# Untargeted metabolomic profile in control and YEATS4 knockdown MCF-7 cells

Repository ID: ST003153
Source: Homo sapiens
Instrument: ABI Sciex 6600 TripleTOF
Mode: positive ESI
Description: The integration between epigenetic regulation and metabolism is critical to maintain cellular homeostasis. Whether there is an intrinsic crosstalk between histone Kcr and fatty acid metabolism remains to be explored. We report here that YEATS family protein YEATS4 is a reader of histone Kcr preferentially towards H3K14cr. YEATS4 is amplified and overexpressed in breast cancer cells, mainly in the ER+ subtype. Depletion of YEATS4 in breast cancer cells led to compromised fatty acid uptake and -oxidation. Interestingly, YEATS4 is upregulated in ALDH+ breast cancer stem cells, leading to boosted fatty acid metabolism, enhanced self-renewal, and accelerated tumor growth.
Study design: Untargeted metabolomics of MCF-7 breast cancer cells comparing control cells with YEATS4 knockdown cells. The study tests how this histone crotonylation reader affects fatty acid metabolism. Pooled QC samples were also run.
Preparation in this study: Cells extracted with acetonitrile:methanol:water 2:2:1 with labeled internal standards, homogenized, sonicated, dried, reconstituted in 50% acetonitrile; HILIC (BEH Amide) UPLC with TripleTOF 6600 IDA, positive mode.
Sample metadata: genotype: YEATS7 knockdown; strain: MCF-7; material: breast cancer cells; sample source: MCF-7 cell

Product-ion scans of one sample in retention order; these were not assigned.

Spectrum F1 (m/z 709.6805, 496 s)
Ion m/z	Int.
60.044	2166
70.068	758
84.046	996
86.100	455
88.044	455
101.076	455
102.056	1946
106.053	7666
129.108	978
183.160	455
187.076	606
217.090	1195
226.130	455
274.112	455
292.122	606
355.168	455
635.144	758
635.356	758
635.558	606
655.590	2303
655.773	10000
655.975	5063
656.173	4373
656.371	758
657.765	606
657.974	1444
658.172	606
661.175	1206
661.381	4456
661.580	2588
706.113	758
707.099	758
707.245	1913
707.395	1783
707.533	3621
707.671	606

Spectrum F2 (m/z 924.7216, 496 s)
Ion m/z	Int.
106.054	3999
217.086	3999
513.725	3999
635.370	3999
655.766	7998
655.971	7998
656.187	6001
656.392	3999
661.381	6001
661.584	3999
707.398	3999
707.537	10000
710.100	3999
726.920	3999
756.079	3999
769.653	3999
778.439	3999
784.036	3999
787.440	3999
788.935	3999
789.101	3999
789.279	3999
804.625	3999
807.454	3999
807.613	3999
807.785	3999
810.447	3999
810.599	3999
810.780	6001
810.960	3999
821.946	3999
826.477	6001
826.700	3999
830.952	7998
831.450	6001
924.727	7998

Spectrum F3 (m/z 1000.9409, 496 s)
Ion m/z	Int.
184.082	5000
204.092	2500
283.203	2500
285.176	2500
289.258	2500
299.049	2500
342.709	2500
355.086	2500
381.403	2500
387.792	2500
416.394	2500
491.800	2500
529.581	2500
655.575	2500
697.190	2500
697.680	2500
707.540	2500
738.740	2500
740.483	2500
744.320	2500
754.940	2500
770.605	2500
771.249	2500
777.028	2500
804.222	2500
804.944	2500
810.615	2500
810.952	2500
836.463	2500
837.337	2500
839.029	2500
924.509	5000
924.718	10000
924.932	7500
925.137	5000
1000.943	10000

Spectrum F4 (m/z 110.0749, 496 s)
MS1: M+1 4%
Ion m/z	Int.
41.010	872
41.950	872
43.043	872
45.023	872
49.942	1017
50.050	872
52.083	872
54.037	2034
56.051	6587
57.058	872
59.958	872
64.017	872
65.044	1017
66.040	3052
67.050	872
68.887	872
69.046	1017
69.901	872
72.105	872
73.936	872
74.095	872
74.902	872
75.057	872
76.965	872
79.946	872
81.049	3052
82.058	5083
83.062	10000
90.073	872
91.893	872
93.050	4067
94.984	872
101.914	872
104.031	872
104.913	1017
110.073	2034

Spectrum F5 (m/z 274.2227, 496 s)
Ion m/z	Int.
45.009	3333
46.067	3333
74.063	10000
81.050	3333
84.053	3333
93.054	3333
112.117	6665
112.904	3333
124.111	6665
125.076	3333
129.146	6665
136.046	3333
144.105	10000
149.110	3333
153.067	3333
159.093	3333
172.091	3333
175.119	3333
183.116	2856
183.988	2856
184.183	2856
185.065	2856
186.012	2856
186.122	2856
188.186	2856
190.102	2856
191.214	2856
196.832	2856
200.138	6665
211.098	3333
214.219	3333
220.915	6665
245.189	3333
251.989	3333
257.176	3333
262.791	3333

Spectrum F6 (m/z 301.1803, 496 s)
Ion m/z	Int.
57.981	2000
70.066	2000
72.084	10000
79.929	2000
81.021	2000
85.078	6001
103.023	2000
112.913	2000
120.061	2000
139.008	2000
146.040	2000
156.153	7998
184.089	2000
203.960	1714
204.080	1714
204.830	1714
206.028	1714
209.883	1714
210.221	1714
212.131	1714
213.135	1714
215.231	1714
216.116	3999
216.842	1714
216.997	1714
217.128	1714
218.937	2000
222.965	2000
223.202	1714
227.116	1714
228.210	1714
229.043	1714
239.090	2000
240.095	2000
257.180	2000
276.738	2000

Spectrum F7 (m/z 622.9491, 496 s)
Ion m/z	Int.
60.036	5000
69.073	5000
70.067	10000
84.043	10000
85.074	5000
97.885	5000
102.056	10000
106.053	5000
129.105	5000
134.151	5000
164.828	5000
165.007	5000
166.032	5000
182.109	5000
184.080	5000
199.771	5000
207.755	5000
216.985	5000
241.941	5000
246.301	5000
254.026	5000
259.285	5000
277.056	5000
304.302	5000
349.155	5000
355.838	5000
361.056	5000
387.155	10000
403.450	5000
415.153	5000
421.433	5000
479.077	5000
502.829	5000
509.031	5000
512.846	5000
585.281	10000

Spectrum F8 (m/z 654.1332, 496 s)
Ion m/z	Int.
79.015	2500
126.058	2500
130.092	2500
136.059	2500
155.906	2500
184.087	5000
195.083	2500
198.177	2500
204.084	2500
234.996	2500
236.100	2500
283.349	2500
292.177	2500
308.104	2500
321.334	2500
406.655	2142
408.908	2142
409.226	2142
410.131	2142
428.842	2500
467.909	2500
508.035	10000
526.271	2500
534.050	2500
553.288	2500
556.002	5000
594.825	2500
618.145	2500
619.547	2500
622.622	2500
623.358	2500
624.713	2500
628.280	2500
632.048	2500
634.750	2500
640.752	2500

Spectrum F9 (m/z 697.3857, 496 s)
Ion m/z	Int.
88.099	5000
102.058	5000
119.047	5000
204.082	5000
209.983	5000
217.082	5000
244.896	5000
321.732	5000
328.656	5000
341.783	5000
382.367	5000
428.042	5000
439.210	4286
439.445	4286
440.144	4286
440.412	4286
463.409	5000
496.527	5000
517.733	4286
517.874	4286
518.277	4286
519.176	4286
522.155	5000
522.682	4286
525.336	4286
551.105	5000
572.230	5000
636.128	10000
645.956	5000
647.840	10000
654.705	5000
656.140	5000
657.012	5000
658.410	5000
661.197	5000
693.499	5000

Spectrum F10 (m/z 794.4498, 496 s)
Ion m/z	Int.
70.069	5000
86.894	5000
132.995	5000
184.074	10000
204.796	5000
212.102	5000
256.709	5000
278.087	5000
312.187	5000
360.431	5000
373.727	5000
401.860	5000
424.392	5000
428.327	5000
456.726	5000
464.826	5000
477.543	5000
493.129	5000
537.407	5000
538.965	5000
541.585	5000
583.049	5000
655.762	10000
657.880	5000
689.142	5000
693.406	5000
694.832	5000
696.704	5000
704.366	5000
712.506	5000
733.310	5000
747.006	5000
749.951	5000
775.320	5000
785.469	5000
791.946	5000

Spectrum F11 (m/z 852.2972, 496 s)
Ion m/z	Int.
60.007	5000
70.063	5000
72.099	5000
84.990	5000
86.099	5000
131.877	5000
147.112	5000
155.880	5000
165.085	5000
235.207	5000
289.347	5000
299.980	5000
308.178	5000
318.940	5000
355.170	5000
472.541	5000
525.510	5000
528.065	5000
565.623	5000
600.601	5000
603.629	5000
631.939	5000
656.381	5000
661.566	5000
677.237	5000
677.928	5000
697.669	5000
704.254	5000
716.465	5000
745.098	5000
764.433	5000
787.732	5000
792.405	5000
794.273	10000
794.447	5000
794.634	5000

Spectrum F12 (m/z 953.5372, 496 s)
Ion m/z	Int.
254.218	5000
267.319	5000
294.266	5000
301.065	5000
309.262	5000
323.007	5000
324.073	5000
327.076	5000
328.350	5000
330.892	5000
474.884	5000
509.189	5000
517.164	5000
521.696	5000
527.616	5000
533.397	5000
536.306	5000
537.443	5000
540.141	5000
546.144	5000
548.179	5000
550.880	5000
551.012	5000
558.583	5000
566.322	5000
569.873	5000
591.140	5000
593.315	5000
593.969	5000
595.686	5000
599.107	5000
602.400	5000
614.345	10000
794.293	10000
794.455	10000
835.946	10000

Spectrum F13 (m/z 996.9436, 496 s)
Ion m/z	Int.
184.074	3064
184.194	1532
186.805	1532
203.248	1532
210.751	1532
224.880	1532
230.105	1532
232.075	1532
233.987	1532
241.043	1532
295.296	3064
299.107	1532
303.085	1532
336.295	1532
344.207	1532
430.168	1532
448.295	1532
450.783	1532
474.486	1532
475.534	1532
523.788	1532
529.464	1532
607.333	3064
646.692	1532
649.712	3064
677.284	1532
678.598	1532
705.956	3064
723.899	3064
746.487	1532
754.318	1532
763.330	3064
905.282	3064
931.084	3064
953.521	4598
996.950	10000

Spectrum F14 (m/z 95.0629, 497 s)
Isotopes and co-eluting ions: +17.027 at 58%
Ion m/z	Int.
40.021	8569
41.031	10000
43.022	8569
44.010	8569
49.013	8569
52.930	8569
53.909	8569
55.041	8569
56.027	8569
60.003	8569
60.954	8569
62.960	8569
63.079	8569
68.051	10000
72.973	8569
74.946	8569
75.996	8569
76.991	8569
79.950	8569
80.957	8569
81.982	8569
87.000	10000
87.878	8569
90.098	8569
91.882	8569
92.074	8569
95.063	8569

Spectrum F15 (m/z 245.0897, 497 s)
Ion m/z	Int.
46.062	3333
49.914	3333
57.085	3333
70.066	6665
84.083	3333
96.986	3333
98.978	6665
102.005	3333
102.970	10000
111.023	6665
112.018	3333
114.041	10000
115.080	3333
124.009	3333
129.167	3333
139.066	6665
142.038	10000
149.021	2856
150.974	2856
151.981	2856
153.038	2856
154.071	2856
156.011	3333
157.073	2856
157.888	2856
158.006	2856
161.076	2856
163.085	2856
164.140	2856
165.994	2856
166.981	2856
176.218	3333
185.072	3333
206.079	3333
227.097	3333
241.969	3333

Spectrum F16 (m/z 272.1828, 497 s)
Ion m/z	Int.
57.070	1680
60.057	1680
70.067	6719
72.082	3359
75.029	5039
81.071	1680
93.015	1680
95.086	1680
95.952	1680
97.060	1680
111.040	1680
116.077	1680
117.894	1680
123.072	1680
124.047	1680
139.029	1680
151.059	3359
175.123	1440
176.971	1680
178.996	1440
179.788	1440
179.939	1440
180.811	1440
180.996	1440
181.172	1440
181.992	3359
182.985	1440
184.104	1440
185.922	1440
191.148	1440
193.109	1440
198.886	1680
200.875	1680
212.825	1680
218.927	10000
236.939	3359

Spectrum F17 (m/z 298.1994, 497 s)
Ion m/z	Int.
61.009	1235
63.087	1235
83.023	1235
84.990	1235
120.066	1235
130.090	1235
136.064	4941
136.937	3706
166.105	1235
173.174	1235
178.102	2471
180.983	1059
181.846	1059
189.239	1059
189.914	1059
193.117	10000
193.809	1059
194.095	1235
195.126	1059
196.135	1059
196.903	1235
197.888	1059
198.161	1059
200.049	1059
218.910	1059
234.120	1235
239.129	4941
244.929	1235
251.207	1235
253.168	1235
260.037	1235
260.236	1235
262.943	3706
263.121	1235
280.939	1235
281.123	1235

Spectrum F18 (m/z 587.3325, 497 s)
Ion m/z	Int.
42.962	5000
56.048	5000
60.047	10000
70.069	5000
73.945	5000
86.100	5000
102.056	10000
129.108	5000
136.071	10000
136.934	5000
148.070	5000
159.027	5000
170.870	5000
188.895	5000
193.107	5000
205.206	5000
215.951	5000
226.123	5000
239.114	5000
243.142	5000
244.123	5000
250.103	5000
277.801	5000
284.005	5000
305.143	5000
313.206	5000
320.307	5000
341.277	5000
365.258	5000
368.175	5000
372.196	5000
383.195	5000
396.292	5000
413.957	5000
440.988	5000
451.336	5000

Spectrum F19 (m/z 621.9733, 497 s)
Ion m/z	Int.
56.048	3088
70.067	4631
84.082	7720
86.102	3088
87.055	3088
88.044	3088
101.073	3088
102.056	6177
106.056	10000
129.103	6177
141.075	3088
155.087	1544
155.992	1544
159.080	3088
167.115	1544
172.158	1544
177.781	1544
182.104	1544
183.158	3088
185.099	3088
199.072	1544
201.092	3088
217.086	1544
226.117	3088
227.128	1544
244.145	1544
257.155	1544
258.132	1544
270.162	3088
274.119	1544
313.194	1544
329.207	1544
332.148	1544
334.313	1544
355.192	1544
585.287	3088

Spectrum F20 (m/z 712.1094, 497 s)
Ion m/z	Int.
101.075	10000
102.059	10000
104.055	10000
106.050	10000
159.082	5000
169.096	5000
172.112	5000
175.126	5000
196.249	5000
197.136	5000
200.085	5000
209.100	5000
214.187	5000
240.097	10000
275.314	5000
369.122	10000
391.985	5000
412.186	5000
438.218	5000
445.713	5000
468.268	5000
477.417	5000
478.130	5000
506.817	5000
507.880	5000
509.554	10000
524.239	5000
524.605	5000
526.442	5000
596.523	10000
619.274	10000
628.182	5000
636.366	5000
638.339	5000
656.381	10000
676.206	10000

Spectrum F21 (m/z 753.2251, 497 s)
Ion m/z	Int.
136.082	10000
156.122	5000
157.814	5000
164.865	5000
193.010	5000
216.042	5000
216.945	5000
240.182	5000
258.125	5000
270.134	5000
279.133	5000
304.111	5000
354.953	5000
372.828	5000
382.188	5000
389.728	5000
414.763	5000
420.141	5000
434.305	10000
441.850	5000
444.859	5000
514.257	5000
538.447	5000
540.395	5000
586.257	5000
608.909	5000
611.447	5000
614.760	5000
617.463	5000
631.518	5000
641.763	10000
643.594	5000
653.371	5000
655.071	5000
655.769	5000
735.054	10000

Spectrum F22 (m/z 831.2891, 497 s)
Ion m/z	Int.
148.070	2500
164.131	2500
188.968	2500
241.781	2500
266.332	5000
272.001	2500
288.007	2500
373.156	2500
438.951	2500
480.213	2500
509.015	2500
517.209	2500
533.741	2500
538.287	2500
581.503	2500
658.966	2500
664.957	2500
684.921	2500
686.481	2500
693.684	2500
708.554	2500
709.171	2500
711.898	2500
714.616	2500
717.884	2500
736.495	2500
753.222	7500
753.419	10000
779.745	2500
794.043	2500
796.049	2500
796.453	2500
806.116	2500
810.115	5000
813.126	2500
824.676	5000

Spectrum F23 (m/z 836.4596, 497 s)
Ion m/z	Int.
156.076	1423
159.089	1423
162.033	1423
185.097	1423
194.062	1423
197.080	1423
215.140	1423
253.150	1423
256.243	1423
258.923	2847
264.180	2847
283.224	1423
314.140	1423
348.074	1423
352.949	1423
380.363	1423
472.135	1423
475.338	1423
502.781	1423
539.739	1423
550.313	1423
550.557	1423
559.294	1423
562.502	1423
565.466	1423
577.085	1423
592.750	1423
614.861	1423
616.538	1423
629.133	1423
653.414	1423
665.899	1423
831.446	4270
831.608	10000
831.803	7119
831.961	2847

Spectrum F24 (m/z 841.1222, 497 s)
Ion m/z	Int.
92.091	1359
133.822	1359
204.088	1359
311.274	1359
332.392	1359
384.263	1359
395.811	1359
397.821	1359
445.731	1359
476.242	1359
516.950	1359
527.222	1359
539.246	1359
557.491	1359
595.700	1359
613.461	1359
707.391	1359
707.514	1359
716.206	1359
718.136	1359
724.863	1359
725.851	1359
743.120	2717
753.785	1359
783.938	2717
816.885	2717
829.506	1359
830.948	2717
831.093	1359
831.239	2717
831.458	2717
831.620	10000
831.786	4077
831.953	1359
836.271	2717
841.127	2717

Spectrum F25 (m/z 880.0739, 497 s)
Ion m/z	Int.
64.057	3333
143.077	3333
222.049	3333
240.276	3333
272.857	3333
273.124	3333
283.323	3333
329.189	3333
338.965	6665
366.694	3333
377.838	3333
383.654	3333
384.208	3333
477.350	3333
559.221	3333
619.463	3333
643.972	3333
645.260	3333
660.854	3333
678.485	3333
703.322	3333
728.345	3333
729.722	3333
739.901	3333
753.399	3333
780.911	3333
796.850	3333
801.395	3333
801.872	3333
824.922	3333
825.318	3333
831.600	10000
831.778	6665
838.459	6665
841.119	6665
841.286	6665

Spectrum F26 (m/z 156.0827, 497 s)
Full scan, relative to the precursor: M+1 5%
Ion m/z	Int.
56.052	1265
68.051	654
81.047	941
82.054	1722
83.063	6592
93.047	4048
95.063	1061
110.076	10000

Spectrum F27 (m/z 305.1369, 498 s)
Ion m/z	Int.
56.055	704
60.082	704
66.034	704
68.054	704
81.048	1407
82.052	1926
83.062	4053
84.083	352
86.092	352
87.105	704
93.049	4890
95.060	1055
98.993	352
110.073	10000
112.094	352
124.012	352
124.997	1055
125.912	352
126.937	352
139.094	352
142.950	352
143.087	352
146.983	352
150.055	352
160.085	352
184.078	2698
185.091	1055
194.918	352
195.083	352
201.094	352
231.222	352
232.071	352
236.163	352
243.114	352
247.080	352
270.097	352

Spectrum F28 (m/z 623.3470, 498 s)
Ion m/z	Int.
70.069	6665
86.102	6665
101.076	6665
102.059	10000
104.104	3333
106.053	10000
129.103	10000
130.055	6665
133.150	3333
154.919	3333
167.026	3333
168.068	3333
185.080	3333
199.076	3333
200.142	3333
204.096	6665
212.102	3333
225.961	3333
278.870	6665
286.124	3333
289.129	3333
294.162	3333
326.045	3333
330.874	3333
340.395	3333
346.319	3333
355.178	3333
426.259	3333
435.257	3333
442.225	3333
476.825	3333
525.056	6665
538.573	3333
540.588	3333
542.710	3333
623.344	6665

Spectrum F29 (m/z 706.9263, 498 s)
Ion m/z	Int.
70.069	10000
86.096	10000
129.109	10000
156.071	5000
159.084	5000
169.818	5000
187.041	5000
196.166	5000
224.108	5000
226.134	10000
227.966	5000
230.146	5000
233.215	5000
237.738	5000
251.770	5000
397.264	10000
412.879	5000
447.147	10000
510.258	5000
510.430	5000
520.169	5000
527.258	5000
530.625	5000
531.280	5000
552.940	5000
557.009	10000
592.750	5000
593.369	5000
620.848	10000
623.130	5000
623.379	5000
623.516	5000
623.821	5000
628.819	5000
630.353	5000
689.448	10000

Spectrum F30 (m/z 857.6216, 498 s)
Ion m/z	Int.
86.099	3999
147.136	3999
167.861	2000
184.114	2000
201.768	2000
312.033	2000
318.348	3999
326.149	2000
329.992	2000
423.883	2000
427.133	2000
481.356	2000
485.698	2000
486.289	2000
487.260	2000
495.309	2000
500.197	2000
501.078	2000
587.932	2000
588.774	2000
589.852	2000
597.275	2000
661.829	2000
666.120	2000
706.897	3999
723.989	2000
739.947	2000
741.871	2000
788.852	3999
791.708	2000
796.865	2000
811.695	3999
827.960	3999
828.130	7998
828.292	10000
828.466	6001

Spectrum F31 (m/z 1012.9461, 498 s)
Ion m/z	Int.
83.945	2456
183.091	1228
184.079	1228
185.019	1228
206.024	1228
209.201	1228
340.758	1228
349.945	1228
354.154	1228
358.696	1228
359.357	1228
448.414	1228
477.746	1228
482.960	1228
532.722	1228
534.225	1228
543.454	1228
556.459	1228
561.423	1228
563.963	1228
654.665	1228
669.229	1228
671.361	1228
673.125	1228
675.763	1228
733.911	2456
828.118	3684
828.292	2456
828.445	4912
976.690	2456
993.141	3684
993.349	3684
993.562	10000
993.757	6143
993.961	2456
1009.962	2456

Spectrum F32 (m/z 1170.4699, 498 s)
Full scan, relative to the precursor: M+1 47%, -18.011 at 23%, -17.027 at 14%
Ion m/z	Int.
163.065	699
289.108	466
325.127	7368
343.130	466
451.159	466
485.679	466
487.182	10000
488.185	466
505.179	699
580.310	466
649.242	8613
667.274	932
711.898	466
811.303	9600
812.304	699
829.311	3818
970.375	466
973.368	6948
991.370	1964
993.340	699
993.544	699
993.757	466
1030.579	466
1134.737	466
1135.424	2698
1153.447	3440
1170.473	3508

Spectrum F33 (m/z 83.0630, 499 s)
Ion m/z	Int.
40.970	1030
42.033	10000
42.989	883
48.905	883
51.946	883
53.063	883
53.924	883
54.035	1030
55.058	883
56.055	2059
57.898	883
58.044	883
60.060	883
61.889	883
62.041	883
62.977	883
63.990	883
66.048	883
68.075	883
71.036	1030
72.912	883
74.907	883
75.974	883
76.081	883
76.999	1030
77.890	883
78.970	883
80.944	883
83.064	2059

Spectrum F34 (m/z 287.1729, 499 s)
Ion m/z	Int.
86.098	10000
94.869	10000
105.934	5000
110.110	5000
112.047	5000
113.076	5000
114.057	5000
115.130	10000
118.940	5000
122.921	5000
125.110	5000
129.071	5000
135.004	5000
136.985	5000
138.966	5000
140.010	5000
140.931	5000
144.993	5000
151.054	5000
158.877	5000
162.019	5000
163.097	5000
164.027	5000
167.104	5000
185.059	10000
186.066	5000
204.106	5000
205.085	5000
208.233	5000
209.008	5000
209.989	5000
214.100	5000
219.239	5000
227.029	5000
227.985	5000
229.277	5000

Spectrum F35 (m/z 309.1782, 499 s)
Ion m/z	Int.
56.995	1527
58.998	1527
69.038	1527
70.068	2291
76.021	10000
77.024	3818
81.035	5601
82.068	1527
84.083	6655
85.049	3054
86.992	1527
94.065	1527
97.030	3054
101.024	1527
110.067	2291
111.049	1527
116.021	2291
117.029	1527
122.075	2291
128.075	8911
130.055	6074
131.060	2291
142.038	1527
143.040	1527
144.013	3054
145.023	1527
147.085	2291
157.015	1527
162.026	3818
163.036	1527
170.069	1527
171.037	1527
208.067	5527
209.100	2291
225.129	6582
238.087	2291

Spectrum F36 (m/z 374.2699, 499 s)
Ion m/z	Int.
42.955	3333
46.067	10000
76.018	3333
84.086	6665
98.983	6665
106.904	3333
115.041	3333
117.058	3333
123.042	3333
129.108	6665
130.087	3333
131.063	3333
136.932	3333
145.967	3333
148.907	3333
158.896	3333
166.083	3333
176.791	3333
181.058	3333
184.152	3333
184.935	3333
186.074	3333
197.114	3333
198.216	3333
213.036	3333
213.143	3333
216.902	3333
227.968	3333
228.180	3333
229.215	3333
233.233	3333
234.916	3333
235.910	3333
245.090	3333
249.046	3333
276.869	3333

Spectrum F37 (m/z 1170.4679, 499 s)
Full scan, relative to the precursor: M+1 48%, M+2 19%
Ion m/z	Int.
145.053	450
325.119	5483
451.168	450
487.179	10000
505.195	750
649.246	9707
667.256	1663
811.311	8130
829.311	2612
973.373	7646
974.377	450
991.384	1906
1135.429	3013
1153.433	3796
1170.464	2070

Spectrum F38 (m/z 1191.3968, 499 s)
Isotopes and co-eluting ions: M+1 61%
Ion m/z	Int.
178.079	1410
205.964	1410
232.289	705
235.912	705
236.221	705
236.857	705
241.130	705
244.863	705
325.129	1410
354.718	705
357.048	705
358.931	705
482.970	1410
487.176	2114
497.231	705
571.612	705
571.901	705
573.179	705
573.741	705
576.744	705
579.691	1410
649.253	3523
751.938	1410
765.836	1410
811.303	4294
829.315	1410
874.602	1410
973.377	2820
1060.553	1410
1071.313	1410
1120.152	1410
1135.434	2820
1153.424	2114
1161.888	1410
1170.382	1410
1191.409	10000

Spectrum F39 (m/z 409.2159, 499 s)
Ion m/z	Int.
112.120	5000
164.931	10000
226.121	5000
228.796	5000
236.098	5000
244.901	5000
265.887	4285
270.735	4285
271.216	4285
271.776	4285
273.078	4285
274.133	4285
274.981	4285
276.110	4285
280.000	4285
280.696	4285
281.106	4285
282.229	4285
283.039	4285
286.186	4285
289.196	4285
289.961	4285
290.819	4285
292.273	4285
297.677	4285
300.816	4285
304.091	5000
314.788	4285
315.207	4285
315.748	4285
319.003	4285
329.110	5000
330.171	5000
340.084	5000
373.235	5000
379.947	5000

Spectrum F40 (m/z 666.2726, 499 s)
Ion m/z	Int.
73.057	3333
80.886	3333
85.032	3333
145.050	3333
163.070	3333
195.859	3333
204.094	3333
232.092	6665
233.106	3333
234.090	3333
235.086	3333
289.091	3333
307.211	3333
325.132	10000
354.755	3333
388.705	2856
389.268	2856
401.693	2856
409.164	2856
412.314	2856
413.145	2856
429.072	3333
430.019	3333
430.482	3333
436.102	3333
468.438	3333
484.395	2856
486.361	2856
488.325	2856
503.093	3333
525.062	3333
526.077	6665
543.097	6665
597.193	3333
643.348	3333
658.500	3333
